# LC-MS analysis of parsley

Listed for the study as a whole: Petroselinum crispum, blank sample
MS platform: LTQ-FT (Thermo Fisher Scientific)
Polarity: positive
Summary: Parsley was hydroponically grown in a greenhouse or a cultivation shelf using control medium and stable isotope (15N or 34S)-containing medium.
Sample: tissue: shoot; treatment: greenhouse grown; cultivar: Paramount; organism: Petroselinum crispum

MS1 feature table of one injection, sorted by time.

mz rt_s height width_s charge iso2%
1381.1647 6072 2.8e4 37 - -
854.5172 6074 3.4e4 9 1 -
280.2637 6076 3.7e4 9 - -
649.9854 6080 4.1e4 21 - -
736.6515 6083 3.3e4 28 - -
689.3977 6085 7.5e4 12 1 -
817.3716 6085 3.7e4 12 1 -
810.4900 6087 8.2e4 11 1 -
634.3936 6087 3.5e4 17 2 -
863.5168 6087 3.5e4 11 1 -
849.5000 6087 2.8e4 11 1 -
205.1953 6088 6.5e4 16 1 -
375.2687 6088 6.0e4 11 1 -
526.1491 6088 4.7e4 19 - -
480.4003 6088 3.4e4 21 - -
824.5056 6088 3.4e4 12 1 -
690.5720 6088 3.3e4 7 - -
205.1943 6090 3.2e4 16 - -
618.4296 6092 9.9e4 19 1 -
794.5068 6092 9.7e4 9 1 -
581.5284 6092 3.7e4 19 - -
649.9406 6092 3.0e4 19 - -
405.2066 6094 3.4e4 12 1 -
600.4201 6094 3.0e4 16 - -
526.1359 6095 4.8e4 8 - -
581.5163 6095 4.4e4 8 - -
649.9269 6095 3.9e4 8 - -
612.3807 6095 3.4e4 17 2 -
745.4911 6098 1.0e5 10 1 15
581.5376 6098 5.7e4 13 - -
649.9513 6098 5.4e4 13 - -
583.4371 6098 4.7e4 12 1 -
1381.1009 6098 3.9e4 19 - -
736.6063 6098 3.8e4 13 - -
822.4910 6098 3.7e4 12 1 -
690.5731 6098 3.1e4 12 - -
552.4606 6098 3.1e4 7 - -
1104.8932 6098 2.8e4 15 - -
849.9271 6098 2.7e4 22 - -
336.3265 6100 6.9e4 15 1 -
